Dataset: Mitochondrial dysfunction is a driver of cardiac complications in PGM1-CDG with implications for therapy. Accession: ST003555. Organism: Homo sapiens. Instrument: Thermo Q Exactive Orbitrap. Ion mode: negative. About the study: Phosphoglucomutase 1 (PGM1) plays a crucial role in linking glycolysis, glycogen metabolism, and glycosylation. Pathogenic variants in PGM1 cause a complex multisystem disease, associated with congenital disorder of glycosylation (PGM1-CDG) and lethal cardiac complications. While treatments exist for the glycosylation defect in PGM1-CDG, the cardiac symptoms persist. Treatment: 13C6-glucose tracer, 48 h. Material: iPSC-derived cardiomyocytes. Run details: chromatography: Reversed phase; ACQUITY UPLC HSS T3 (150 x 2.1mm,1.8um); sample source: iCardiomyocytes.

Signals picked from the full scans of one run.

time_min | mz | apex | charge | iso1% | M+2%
26.26 | 582.486 | 5.8e5 | - | - | -
26.27 | 383.254 | 5.1e6 | - | - | -
26.27 | 243.179 | 9.2e5 | - | - | -
26.27 | 351.228 | 5.7e5 | - | - | -
26.27 | 509.397 | 5.3e5 | - | - | -
26.28 | 279.207 | 1.6e6 | 1 | 20 | -
26.28 | 223.145 | 8.6e5 | - | - | -
26.30 | 323.233 | 3.0e6 | 1 | 19 | -
26.30 | 416.022 | 2.5e6 | - | - | -
26.30 | 309.218 | 1.4e6 | - | - | -
26.30 | 315.192 | 1.0e6 | - | - | -
26.31 | 250.145 | 1.5e6 | - | - | -
26.31 | 375.178 | 4.7e5 | - | - | -
26.32 | 73.030 | 2.9e6 | - | - | -
26.32 | 236.105 | 2.2e6 | - | - | -
26.32 | 286.202 | 1.8e6 | - | - | -
26.32 | 221.155 | 1.5e6 | - | - | -
26.32 | 250.181 | 1.4e6 | 1 | 16 | -
26.32 | 384.258 | 1.2e6 | - | - | -
26.33 | 75.009 | 2.3e6 | - | - | -
26.33 | 117.019 | 1.5e6 | - | - | -
26.33 | 186.150 | 1.3e6 | - | - | -
26.33 | 318.228 | 8.3e5 | - | - | -
26.33 | 220.147 | 7.9e5 | - | - | -
26.34 | 264.160 | 8.2e5 | - | - | -
26.35 | 239.165 | 9.4e5 | - | - | -
26.36 | 254.176 | 4.1e6 | 1 | 15 | -
26.36 | 372.238 | 2.0e6 | 1 | 19 | -
26.37 | 309.170 | 6.0e5 | - | - | -
26.38 | 363.228 | 9.4e5 | 1 | 21 | -
26.39 | 315.228 | 8.5e5 | - | - | -
26.39 | 309.254 | 4.8e5 | - | - | -
26.40 | 312.290 | 8.4e6 | 1 | 21 | -
26.43 | 283.239 | 4.0e6 | 1 | 18 | -
26.43 | 369.239 | 3.4e6 | 1 | 19 | -
26.43 | 174.114 | 7.0e5 | - | - | -
26.45 | 319.215 | 1.0e6 | - | - | -
26.46 | 239.129 | 3.6e6 | 1 | 13 | -
26.46 | 262.181 | 1.3e6 | - | - | -
26.46 | 240.197 | 8.1e5 | - | - | -
26.46 | 427.281 | 7.8e5 | 1 | 28 | -
26.47 | 395.327 | 1.4e6 | 1 | 24 | -
26.47 | 384.238 | 7.5e5 | - | - | -
26.48 | 195.139 | 6.9e5 | - | - | -
26.49 | 401.329 | 5.9e5 | - | - | -
26.49 | 407.255 | 5.0e5 | - | - | -
26.50 | 339.301 | 7.5e6 | - | - | -
26.50 | 375.278 | 1.1e6 | 1 | 24 | 32
26.51 | 371.254 | 1.4e6 | - | - | -
26.51 | 412.270 | 7.7e5 | - | - | -
26.52 | 238.217 | 7.6e5 | - | - | -
26.52 | 254.212 | 5.3e5 | - | - | -
26.53 | 278.176 | 2.6e6 | 1 | 18 | -
26.53 | 340.304 | 1.5e6 | - | - | -
26.53 | 385.306 | 1.1e6 | - | - | -
26.54 | 401.338 | 1.2e6 | - | - | -
26.54 | 181.171 | 8.0e5 | - | - | -
26.54 | 566.454 | 6.8e5 | 1 | 40 | -
26.54 | 169.012 | 4.8e5 | - | - | -
26.55 | 227.176 | 3.4e6 | 1 | 14 | -
26.55 | 183.187 | 2.9e6 | 1 | 13 | -
26.56 | 198.114 | 9.3e5 | - | - | -
26.56 | 366.228 | 5.5e5 | - | - | -
26.57 | 199.145 | 8.6e6 | 1 | 12 | -
26.57 | 340.212 | 6.2e6 | 1 | 21 | -
26.57 | 329.207 | 1.6e6 | - | - | -
26.57 | 154.087 | 1.4e6 | - | - | -
26.57 | 496.339 | 1.3e6 | 1 | 32 | -
26.57 | 234.150 | 1.2e6 | - | - | -
26.57 | 169.048 | 1.0e6 | - | - | -
26.57 | 316.168 | 5.0e5 | - | - | -
26.57 | 305.163 | 4.8e5 | - | - | -
26.58 | 342.227 | 1.6e7 | 1 | 20 | 2
26.58 | 269.187 | 9.1e6 | 1 | 16 | 3
26.58 | 344.243 | 6.3e6 | - | - | -
26.58 | 509.360 | 1.2e6 | 1 | 28 | -
26.58 | 318.183 | 9.8e5 | - | - | -
26.58 | 241.192 | 6.4e5 | - | - | -
26.59 | 216.160 | 2.3e6 | 1 | 11 | -
26.59 | 282.199 | 5.3e5 | - | - | -
26.59 | 167.108 | 4.9e5 | - | - | -
26.60 | 236.129 | 1.8e6 | 1 | 15 | -
26.60 | 236.165 | 8.4e5 | - | - | -
26.61 | 325.201 | 1.7e6 | 1 | 24 | -
26.61 | 313.249 | 4.7e5 | - | - | -
26.62 | 702.517 | 2.1e6 | 1 | 43 | -
26.62 | 316.248 | 1.9e6 | 1 | 24 | -
26.63 | 320.222 | 1.0e6 | 1 | 23 | -
26.64 | 276.160 | 1.0e7 | 1 | 17 | -
26.64 | 575.418 | 2.7e6 | 1 | 34 | -
26.64 | 256.228 | 1.1e6 | - | - | -
26.65 | 697.538 | 2.6e6 | 1 | 45 | 10
26.65 | 294.170 | 2.3e6 | - | - | -
26.65 | 436.281 | 7.6e5 | - | - | -
26.66 | 629.465 | 7.4e5 | 1 | 43 | -
26.66 | 625.434 | 4.6e5 | - | - | -
26.67 | 259.137 | 1.0e6 | - | - | -
26.67 | 384.241 | 8.8e5 | - | - | -
26.68 | 281.195 | 7.5e6 | - | - | -
26.68 | 480.217 | 9.9e5 | - | - | -
